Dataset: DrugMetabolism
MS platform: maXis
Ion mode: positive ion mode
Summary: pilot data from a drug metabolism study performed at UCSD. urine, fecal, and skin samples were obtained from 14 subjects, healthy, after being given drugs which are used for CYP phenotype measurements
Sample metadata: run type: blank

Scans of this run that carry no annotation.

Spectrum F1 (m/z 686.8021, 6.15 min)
Product m/z   rel. int.
   686.7980         100
   684.6571          45
   282.2820          37
   204.1498          29
   681.3499          27
   666.6479          26
   667.6368          25
   233.1799          23
   684.6064          19
   175.1401          18
   212.0267          17
   351.2400          17
   101.0540          15
   365.1327          15
   495.3146          15
   274.6956          14
   269.2897          14
   290.1509          14
   325.2129          14
   641.8201          14
   257.9290          13
   340.2430          13

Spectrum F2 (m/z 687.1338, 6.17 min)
Product m/z   rel. int.
   687.1368         100
   685.4293          19
   117.0882          11
   684.6259          10
   525.3489           9
   474.6668           9
   685.4713           9
   337.1087           9
   685.1494           8
   685.6334           8
   311.2753           7
   389.2528           7
   137.1124           7
   526.3458           7
   247.8350           6
   252.1500           6
   267.1703           6
   287.1922           6
   228.8175           6
   253.1391           6
   438.2793           6
   599.4316           6

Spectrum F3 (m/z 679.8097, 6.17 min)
Product m/z   rel. int.
   365.1360         100
   337.1050          43
   366.1379          25
   338.1066          10
   409.2664           4
   367.1418           3

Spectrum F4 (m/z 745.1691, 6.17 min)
Product m/z   rel. int.
   745.1758         100
   117.0891          17
   743.5292          17
   524.3368          16
   337.1086          14
   429.1134          14
   299.0591          13
   686.4532          12
   742.8886          10
   365.1369          10
   664.0204          10
   511.3615          10
   315.1178           9
   604.4086           9
   268.1765           9
   669.7686           9
   397.3821           9
   351.2339           8
   493.3463           8
   518.4970           8
   721.3954           8
   742.5664           8

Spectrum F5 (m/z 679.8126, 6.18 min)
Product m/z   rel. int.
   365.1356         100
   337.1049          52
   366.1436          17
   338.1091           7

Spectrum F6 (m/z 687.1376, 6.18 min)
Product m/z   rel. int.
   687.1340         100
   685.4406          23
   337.1030          23
   235.1733          21
   101.0956          18
   684.6534          17
   166.1307          11
   343.1653          10
   667.5970          10
   677.4326           9
   267.1815           9
   338.1115           9
   541.2590           9
   108.0846           9
   448.3015           8
   662.9448           7
   229.1064           7
   251.1868           7
   253.0976           7
   445.2551           6
   599.9634           6
   310.3210           6

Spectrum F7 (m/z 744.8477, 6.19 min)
Product m/z   rel. int.
   744.8538         100
   687.1275          51
   137.1029          41
   186.1283          36
   337.1104          30
   687.4690          29
   483.2997          24
   299.0554          23
   741.6756          23
   621.4185          20
   742.2838          20
   206.2078          18
   743.1921          18
   175.1274          18
   273.1865          17
   429.0881          17
   576.4697          17
   173.1142          16
   342.0438          16
   724.5906          16
   503.1218          16
   738.5172          16

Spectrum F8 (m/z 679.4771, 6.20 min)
Product m/z   rel. int.
   365.1361         100
   337.1045          41
   366.1381          28
   338.1084           6
   380.2433           3
   215.1428           3
   365.0922           3

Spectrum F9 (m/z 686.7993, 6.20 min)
Product m/z   rel. int.
   467.3101         100
   684.6174          98
   594.0267          95
   660.9855          95
   186.1292          93
   302.2031          93
   364.2627          93
   438.3384          93
   450.1907          93
   685.1614          90
   108.0790          88
   313.0206          82
   684.3822          82
   477.0669          75
   267.1737          73
   684.4626          73
   195.8055          70
   242.1876          70
   263.1625          70
   625.3909          70
   683.1496          70
   109.0615          68

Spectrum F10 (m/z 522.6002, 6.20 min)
Product m/z   rel. int.
   522.5991         100
   200.9944          11
   404.2356           9
   411.9812           8
   233.0668           7
   261.0916           7
   103.0706           7
   113.0467           7
    99.0311           6
   193.9324           6
   520.4653           6
   493.2605           6
   177.9846           6
   217.0139           6
   367.1468           6
   363.2232           5
   190.9009           5
   207.8601           5
   287.9651           5
   295.1804           5
   520.1549           5
   295.1035           5

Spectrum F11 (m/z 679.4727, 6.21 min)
Product m/z   rel. int.
   365.1357         100
   337.1057          45
   366.1399          18
   338.1070           9
   339.1121           3
   267.1775           3

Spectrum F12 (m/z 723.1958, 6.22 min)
Product m/z   rel. int.
   117.0886         100
   115.0725          38
   137.1019          27
   175.1306          25
   233.1762          21
   157.1188          21
   166.1249          21
   291.2193          17
   195.1534          16
   349.2600          16
   234.1806          15
   686.4275          13
   721.6330          13
   663.4509          13
    99.0803          12
   108.0820          12
   138.1078          12
   231.1612          12
   664.4429          11
   224.1656          10
   307.2610          10
   337.1026          10

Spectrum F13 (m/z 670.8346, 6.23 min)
Product m/z   rel. int.
   108.0824         100
   667.7903          71
   117.0878          69
   215.1518          66
   137.1040          63
   175.1302          52
   166.1257          51
   233.1730          50
    99.0760          45
   195.1430          43
   447.3038          40
   264.1768          35
   101.0939          33
   224.1667          31
   667.4565          30
   157.1212          30
   563.3831          28
   204.1488          25
   505.3245          25
   273.1881          25
   331.2075          20
   389.2567          20

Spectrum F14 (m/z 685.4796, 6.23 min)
Product m/z   rel. int.
   305.8712         100
   685.4881          54
   444.2606          53
   337.1062          49
   367.1512          47
   386.2119          45
   365.1371          43
   338.1172          42
   233.1780          40
   195.8605          37
   286.8641          36
   496.3347          36
   171.1375          35
   441.3896          35
   667.6338          35
   255.1525          34
   331.2289          34
   175.1332          32
   468.3297          32
   683.5637          32
   327.1713          31
   648.6363          31

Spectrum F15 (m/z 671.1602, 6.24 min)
Product m/z   rel. int.
   117.0872         100
   175.1311          84
   215.1471          56
   108.0827          51
   157.0991          39
    99.0758          38
   137.1041          36
   233.1745          36
   447.2923          33
   389.2603          31
   186.1207          28
   195.8001          27
   195.1489          27
   101.0900          26
   166.1246          26
   115.0730          24
   331.2307          22
   157.1226          21
   505.3318          21
   427.2974          20
   667.7720          16
   185.1120          16

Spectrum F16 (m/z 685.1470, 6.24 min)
Product m/z   rel. int.
   338.1003         100
   525.3560          98
   166.1331          94
   367.1504          94
    99.0741          92
   233.1584          88
   305.8637          82
   328.2057          80
   409.2718          80
   159.1312          78
   175.1344          78
   583.9315          78
   286.8572          76
   365.1475          76
   683.4103          68
   618.1409          66
   337.1142          62
   111.0029          58
   177.1299          58
   661.4533          58
   676.8817          58
   612.8972          56

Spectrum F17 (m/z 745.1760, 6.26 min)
Product m/z   rel. int.
   745.1817         100
   686.7972          37
   175.1294          31
   687.4728          31
   743.2058          24
   299.0703          17
   575.4611          17
   137.1053          16
   551.0315          16
   647.4473          15
   687.1389          14
   199.0236          14
   324.2643          14
   496.3794          14
   301.6828          13
    97.0957          11
   101.0965          11
   115.1076          11
   159.1366          11
   198.1312          11
   239.0875          11
   438.2903          11

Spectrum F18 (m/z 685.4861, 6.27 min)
Product m/z   rel. int.
   175.1308         100
   166.1252          72
   525.8568          66
   337.1066          64
   291.2196          40
    99.0756          38
   118.0909          38
   204.1427          34
   365.1451          34
   325.2231          34
   233.1768          32
   367.1471          31
   661.4848          31
   157.1216          27
   499.3691          27
   421.9623          24
   117.0869          23
   306.2021          23
   526.0206          23
   631.5358          23
   347.7100          23
   439.2867          23

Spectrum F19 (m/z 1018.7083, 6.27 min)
Product m/z   rel. int.
  1018.7090         100
  1017.2038           7
  1016.2225           6
  1016.7524           6
   737.5078           4
   650.9755           4
   795.5368           4
   734.2238           3
  1015.7621           3
   563.3952           3
   953.0031           3
   891.4954           3
   621.3755           3
   218.1834           3
   855.2219           3
   138.0892           3
   275.2081           3
   852.5911           3
   922.0581           3
   564.4022           2
   644.0510           2
   933.0191           2

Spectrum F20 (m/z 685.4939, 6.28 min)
Product m/z   rel. int.
   117.0873         100
   115.0711          73
   337.1044          56
   525.8480          47
   349.2567          44
   685.4894          44
   244.1686          44
   487.3339          42
   137.1019          39
   313.2074          38
   193.7716          37
   679.4575          37
   283.2660          36
   633.4029          36
   286.8643          34
   203.0883          34
   683.7078          31
   101.0907          30
   262.1954          30
   291.2162          30
   321.7570          30
   329.2088          30

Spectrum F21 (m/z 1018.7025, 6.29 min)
Product m/z   rel. int.
  1018.7031         100
  1016.7449           9
  1016.2412           8
   853.5845           4
   175.1338           4
   737.4918           4
   189.1308           4
   973.0612           3
   447.2750           3
   977.0488           3
   177.1152           3
   291.2167           3
   117.0888           3
   619.7843           3
   820.8868           3
   950.9554           3
  1008.2166           3
   203.1274           3
  1013.3444           3
   960.3563           2
   302.2082           2
   503.2997           2

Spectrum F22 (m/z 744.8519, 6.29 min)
Product m/z   rel. int.
   417.0389         100
   687.8108         100
   650.2487          98
   299.0656          93
   724.8456          86
   416.0361          84
   300.0789          82
   446.2628          82
   253.1011          80
   281.0656          80
   195.1476          77
   640.4015          75
   429.2427          73
   592.3876          70
   668.2097          70
   687.4481          70
   263.1744          68
   430.0856          68
   167.0622          66
   175.1351          66
   437.2745          64
   174.0723          61

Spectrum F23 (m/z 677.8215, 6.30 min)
Product m/z   rel. int.
   365.1364         100
   337.1028          41
   366.1423          12
   338.1090          11
   467.3096           4
   247.8281           4
   351.2257           3
   380.2527           3

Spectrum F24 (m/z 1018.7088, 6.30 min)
Product m/z   rel. int.
  1018.7091         100
  1016.7349           9
   679.4636           4
   337.1039           4
   157.0988           4
   796.5568           4
   969.6548           4
   251.0561           4
  1016.6664           4
   476.3351           3
   258.0339           3
   563.4152           3
   505.8450           3
   621.4227           3
   963.9415           3
   391.1638           3
   100.0788           3
   732.9666           3
   840.3611           3
   856.4673           3
  1008.2350           3
   295.1624           3

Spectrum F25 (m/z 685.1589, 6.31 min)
Product m/z   rel. int.
   117.0880         100
   438.2904          72
   273.1949          62
   367.1379          62
   505.3236          58
   291.2159          52
   363.9080          50
   157.1192          46
   175.1333          46
   262.1380          46
   267.1747          44
   108.0840          40
   634.3651          40
    99.0645          39
   233.1736          39
   365.1415          37
   195.8077          37
   387.2352          35
   647.4346          35
   493.2463          34
   337.1036          32
   325.2350          30

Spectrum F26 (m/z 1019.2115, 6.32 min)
Product m/z   rel. int.
  1019.2054         100
  1016.2148           8
  1016.7196           7
   679.4705           5
  1016.7585           5
  1017.2152           5
  1017.6951           4
   737.4864           3
   235.1884           3
  1010.6524           3
   621.3994           3
   738.4966           3
   186.1200           3
   259.0761           3
   862.6152           3
   216.1448           2
   608.1217           2
   622.4297           2
  1016.8182           2
   483.2703           2
   679.4055           2
   215.1432           2

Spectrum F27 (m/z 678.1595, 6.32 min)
Product m/z   rel. int.
   365.1365         100
   337.1057          40
   366.1380          20
   186.1227           5
   338.1051           4
   438.2834           4
   467.3070           3

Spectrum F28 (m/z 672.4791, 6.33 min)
Product m/z   rel. int.
   117.0879         100
   108.0823          89
   137.1026          67
   166.1254          55
   157.1215          54
   215.1462          54
   175.1302          51
   233.1759          50
   195.1474          41
    99.0751          39
   101.0938          29
   235.1645          29
   447.2866          29
   186.1212          27
   273.1839          24
   244.1655          22
   159.1383          21
   115.0684          20
   224.1643          20
   176.1329          19
   563.3744          19
   204.1553          18

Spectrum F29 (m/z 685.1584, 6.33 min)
Product m/z   rel. int.
   175.1316         100
   117.0881          99
   366.1368          90
   367.1443          80
   247.8288          79
   338.1108          66
   337.1065          58
   344.8985          55
   166.1280          48
   115.0651          45
   445.2677          39
   174.0682          38
   233.1748          38
   311.2001          37
   350.2146          36
   564.3870          36
   344.2522          34
   267.1782          33
   538.5051          33
   343.0923          32
   290.1863          31
   447.3184          31

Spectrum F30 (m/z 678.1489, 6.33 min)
Product m/z   rel. int.
   365.1364         100
   337.1031          56
   366.1418          20
   467.3089           8
   338.1093           8
   380.2430           7
    99.0757           5
   496.8314           4
   267.1801           4
   273.1904           4
   380.7522           4
   409.2684           3
   447.2969           3

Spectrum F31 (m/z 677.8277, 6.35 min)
Product m/z   rel. int.
   365.1366         100
   337.1032          52
   366.1384          18
   338.1085          13
   409.2672           7
   186.1234           7
   438.2892           6
   467.3126           6
   409.7665           5
   157.1019           5
   273.1873           4
   447.2981           4
   305.8706           4
   383.2611           4
   467.8020           4
   496.3271           4
   117.0849           3
   468.3083           3
   325.2187           3

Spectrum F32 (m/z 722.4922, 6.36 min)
Product m/z   rel. int.
   663.4525         100
   664.4594          55
   607.3902          46
   551.3279          38
   495.2645          27
   685.4380          26
   117.0888          20
   608.3947          18
   233.1761          17
   686.4366          15
   175.1335          15
   115.0721          11
   496.2805          10
   552.3328          10
   166.1288           9
   439.2128           7
   157.1194           7
   665.4508           6
    87.0397           6
   327.0790           5
   101.0924           4
   384.1428           4

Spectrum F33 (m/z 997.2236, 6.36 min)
Product m/z   rel. int.
   337.1046         100
   685.4365          24
   117.0876          20
   233.1756          18
   338.1077          14
   175.1351          14
   686.4344          12
   262.1952          11
   291.2187           9
   159.1349           9
   224.1709           8
   115.0734           8
   523.3818           7
   101.0930           7
   309.2357           6
   108.0825           6
    87.0440           5
   231.1493           5
   465.3464           5
   483.3774           5
   239.1816           5
   387.2851           4

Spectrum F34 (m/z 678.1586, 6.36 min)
Product m/z   rel. int.
   365.1358         100
   337.1047          50
   366.1355          18
   338.1123          14
   467.3122           9
   438.7907           9
   409.2662           9
   438.2863           8
   273.1875           8
   267.1746           7
   380.2416           7
   247.8304           7
   437.7830           6
   186.1263           5
   447.2888           5
   351.2262           4
   554.3713           4
   367.1403           4
   409.7734           4
   664.4442           4
   302.2051           4
   313.1985           4

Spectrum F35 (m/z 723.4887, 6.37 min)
Product m/z   rel. int.
   663.4541         100
   607.3913          47
   664.4594          45
   551.3275          32
   685.4354          30
   495.2661          22
   608.3929          16
   665.4655          11
   552.3344          11
   686.4374          10
   439.2054           9
   117.0878           8
   496.2687           7
   108.0848           4
   687.4379           4
   383.1406           4
   233.1708           3
   553.3469           3
   166.1324           3

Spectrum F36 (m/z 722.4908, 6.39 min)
Product m/z   rel. int.
   663.4543         100
   664.4564          58
   607.3915          51
   551.3285          40
   685.4358          27
   608.3962          23
   495.2676          22
   439.2030          15
   552.3330          14
   665.4600          10
   496.2761           6
   686.4379           6
   609.3971           5
   383.1451           4
   440.2107           4
   327.0774           4
   553.3342           4
   666.4707           3

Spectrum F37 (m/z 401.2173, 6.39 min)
Product m/z   rel. int.
   352.6758         100
   353.1743          52
   399.3092          46
   163.0737          27
   353.6840          22
   354.1738          21
   358.0015          20
   354.6876          17
   345.1678          16
   378.0038          13
   360.1872          13
   381.2105          12
   359.9812          12
   353.7311          12
   191.1388          11
   324.1616          11
   379.0008          10
   399.2002          10
   151.9812           9
   339.2760           9
   390.2012           9
   399.3690           9

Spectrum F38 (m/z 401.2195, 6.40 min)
Product m/z   rel. int.
   352.6781         100
   353.6752          67
   399.3108          53
   353.1772          31
   354.1742          26
   360.1884          15
   163.0692          14
   344.6709          11
   377.9958          11
   389.7074          10
   379.0098           8
   354.6801           7
   157.0825           7
   274.9367           6
   278.0822           6
   169.1248           6
   357.9978           6
   401.2202           6
   135.9695           5
   235.0136           5
   399.4055           5
   221.1155           5

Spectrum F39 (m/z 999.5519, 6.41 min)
Product m/z   rel. int.
   337.1041         100
   338.1085          23
   685.4349          19
   233.1730          12
   117.0875           8
   686.4421           7
   157.1202           6
   137.1035           5
   175.1332           4
   320.2346           4
   291.7158           3

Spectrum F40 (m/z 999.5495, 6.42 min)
Product m/z   rel. int.
   337.1049         100
   338.1080          21
   685.4318          13
   117.0873           7
   686.4365           6
   233.1705           6
   175.1296           5
   339.1121           4
    87.0397           4
   291.2143           4
   349.2578           4
   159.1343           3
    99.0752           3
   108.0812           3

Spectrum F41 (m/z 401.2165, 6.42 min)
Product m/z   rel. int.
   352.6776         100
   353.1788          57
   354.1808          36
   399.3085          32
   353.6789          30
   163.0739          23
   278.0855          19
   389.7118          15
   360.1938          15
   390.7045          13
   399.2695          13
   344.6627           9
   343.2337           8
   378.1980           8
   245.0226           8
   272.1330           8
   326.1584           7
   149.1284           7
   210.0205           7
   379.1981           7
   401.2152           7
   271.1073           7

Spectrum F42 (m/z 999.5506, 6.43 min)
Product m/z   rel. int.
   337.1052         100
   338.1100          18
   685.4319          17
   175.1317          10
   117.0875           7
   233.1729           7
   291.2173           5
   686.4297           4
   349.2585           4
   217.1779           4
   176.1363           3
   465.3382           3

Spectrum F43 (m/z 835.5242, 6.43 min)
Product m/z   rel. int.
   173.0772         100
   157.1229          13
   224.1739          12
   496.3292          10
   465.3421           9
   756.3599           9
   175.1362           8
   293.2007           7
   233.1755           7
   364.2510           7
   755.3511           6
   206.1383           6
   244.1687           6
   497.1996           6
   525.3399           6
   445.9962           6
   686.4515           6
   235.1597           5
   117.0860           5
   325.8959           5
   204.1503           5
   215.1602           5

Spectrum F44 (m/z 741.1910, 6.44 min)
Product m/z   rel. int.
   299.0616         100
   503.1093          68
   504.1094          32
   467.3200          29
   663.4608          27
   300.0654          25
   359.0267          23
   429.0827          22
   505.1104          20
   239.0912          20
   167.0582          19
   438.2881          18
   415.0439          18
   355.0673          17
   447.2858          17
   281.0510          17
   233.1739          15
   446.1085          14
   360.0281          14
   409.2629          14
   687.8015          14
   225.0394          14

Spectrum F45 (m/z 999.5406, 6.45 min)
Product m/z   rel. int.
   337.1046         100
   338.1074          14
   685.4323          12
   175.1338          11
   291.2168           7
   233.1749           7
   686.4336           6
   262.1969           5
   117.0857           4
   166.1216           4
   339.1096           3

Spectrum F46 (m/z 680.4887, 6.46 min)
Product m/z   rel. int.
   365.1351         100
   337.1068          49
   366.1434          23
   663.4500          18
   117.0870          12
   247.8291          10
   467.3093          10
   496.3268           9
   380.2444           9
   438.2834           8
   186.1245           8
   267.1806           7
   551.3332           7
   338.1055           7
   233.1768           7
   175.1304           6
   467.8059           6
   554.3662           5
   607.3965           5
   621.4276           5
   215.1431           5
   157.1228           5

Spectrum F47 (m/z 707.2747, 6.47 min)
Product m/z   rel. int.
   365.1382         100
   366.1412          43
   574.6165           7
   166.1237           5
   367.1448           5
   175.1337           5
   135.1125           4
   613.4112           4
   541.4100           4
   290.1482           3
   115.0748           3
   265.1889           3
   369.2879           3
   430.2561           3
   454.2997           3

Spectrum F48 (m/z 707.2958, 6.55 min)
Product m/z   rel. int.
   365.1376         100
   366.1390          34
   117.0876           8
   337.1037           8
   367.1358           6
   186.1209           6
   257.1148           5
   137.0531           5
   251.0390           5
   262.1248           5
   244.1703           5
   704.6193           5
   291.7305           5
   686.8181           5
   315.1244           5
   342.2333           5
   680.4565           4
   365.2116           4
   512.6682           4
   677.7667           4
   319.1741           4
   687.8053           4

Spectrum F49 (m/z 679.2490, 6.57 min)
Product m/z   rel. int.
   365.1354         100
   337.1046          55
   366.1402          27
   338.1086           8
   247.8277           4

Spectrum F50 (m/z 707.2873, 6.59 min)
Product m/z   rel. int.
   365.1361         100
   366.1378          28
   705.4782           7
   117.0864           7
   204.1528           6
   367.1437           5
   115.0833           4
   233.1884           4
   438.2815           4
   161.1185           3
   516.8580           3
   584.3997           3
   325.6946           3
   337.0928           3
   343.3486           3
   447.3018           3
   525.3364           3
   645.4189           3

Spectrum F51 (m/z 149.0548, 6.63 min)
Product m/z   rel. int.
   149.0578         100
   130.9543          11
   105.0300          10
   126.9761           6

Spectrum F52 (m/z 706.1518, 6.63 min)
Product m/z   rel. int.
   365.1364         100
   706.1526          35
   366.1392          15
   175.1342          10
   166.1262           6
   117.0835           4
   337.0986           4
    99.0767           4
   283.2611           4
   525.3165           4
   546.3828           4
   387.2266           3
   703.1481           3
   664.4111           3

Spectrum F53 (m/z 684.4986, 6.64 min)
Product m/z   rel. int.
   117.0870         100
   175.1307          65
   233.1740          52
   365.1350          51
   108.0813          41
   338.1060          28
   367.1414          28
   137.1022          26
    87.0374          26
   366.1409          24
   337.1048          23
   166.1256          22
   682.6711          22
   339.1064          20
    97.0622          20
   291.2150          17
   682.6072          15
    99.0737          15
   195.1401          15
   115.0716          14
    81.0639          14
   204.1600          14

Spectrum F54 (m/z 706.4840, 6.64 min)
Product m/z   rel. int.
   365.1368         100
   706.4775          24
   366.1419          15
   108.0799           4
   117.0860           4
   339.3340           3

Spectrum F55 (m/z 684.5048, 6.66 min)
Product m/z   rel. int.
   117.0886         100
   175.1321          89
   233.1746          61
   367.1409          56
   166.1273          56
   366.1387          50
   137.1031          39
   291.2161          31
   108.0818          29
   157.1194          29
   195.1435          28
    87.0388          27
   115.0716          26
   173.1147          22
   338.1073          22
   204.1566          21
   101.0925          17
    99.0769          16
   541.3973          15
   339.1144          15
   337.1074          13
   360.9360          11

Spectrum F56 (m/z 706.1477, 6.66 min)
Product m/z   rel. int.
   365.1367         100
   706.1516          26
   366.1372           9
   203.0934           5
   262.1931           4
   367.1458           3
   438.7947           3

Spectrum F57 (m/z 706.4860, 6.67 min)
Product m/z   rel. int.
   365.1346         100
   706.4778          42
   366.1403          16
   175.1290           6
   117.0880           5
   108.0805           5
   233.1745           4
   704.8305           4
   310.1986           4
   704.5355           3

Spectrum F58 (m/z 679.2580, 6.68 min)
Product m/z   rel. int.
   365.1370         100
   337.1071          51
   366.1395          29
   338.1085           8
   175.1308           6
   367.1461           4
    87.0408           3
   117.0868           3
   108.0869           3

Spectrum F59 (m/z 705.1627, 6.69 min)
Product m/z   rel. int.
   365.1367         100
   366.1394          22
   175.1317           9
   166.1264           6
   117.0882           6
   233.1653           5
   101.0904           4
   438.2923           4
   108.0808           4
   195.1470           4
   705.1718           3
   525.8506           3

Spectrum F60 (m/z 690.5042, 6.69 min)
Product m/z   rel. int.
   233.1743         100
   195.8019          71
   175.1318          58
   291.2142          51
   117.0879          50
   166.1273          44
   115.0741          38
   157.1216          38
   215.1459          35
   195.1478          33
   679.4626          30
   137.1044          30
   253.8467          29
   101.0945          26
   621.4287          22
   302.2122          21
   389.2469          20
   177.1114          19
   505.3291          19
   108.0765          19
   687.1398          19
   116.0732          18

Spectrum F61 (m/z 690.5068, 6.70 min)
Product m/z   rel. int.
   108.0823         100
   175.1310          64
   233.1759          63
   117.0881          62
   137.1038          58
   166.1264          54
   195.1506          37
   115.0718          36
   186.1212          32
   563.3816          31
   215.1495          26
   447.2856          26
   679.4581          26
   687.4655          18
   244.1638          18
    99.0788          17
   173.1174          17
   514.3572          17
   389.2506          16
   159.1365          16
   291.2108          15
   101.0916          15

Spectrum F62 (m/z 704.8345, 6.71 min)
Product m/z   rel. int.
   365.1375         100
   366.1457          14
   117.0895          14
   108.0846          11
   166.1243           7
   131.0656           6
   305.8799           5
   204.1579           4
   283.2542           4
   365.2442           4
   674.0825           4
   233.1789           4
   389.2520           4
   698.6919           4
   174.0704           4
   175.1344           4
   224.1721           4
   247.8307           4
   365.1981           3
   679.5875           3
   392.1465           3
   593.3375           3

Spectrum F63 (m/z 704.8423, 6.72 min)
Product m/z   rel. int.
   365.1362         100
   366.1388          14
   117.0875          11
   175.1349           7
   108.0834           5
   291.1736           5
   137.1050           5
   224.1664           4
   232.1244           4
   704.8342           4
   364.2539           4
   338.1142           3
   302.2057           3
   682.9370           3
   115.0717           3
   366.2792           3
   247.8277           3
   286.8617           3
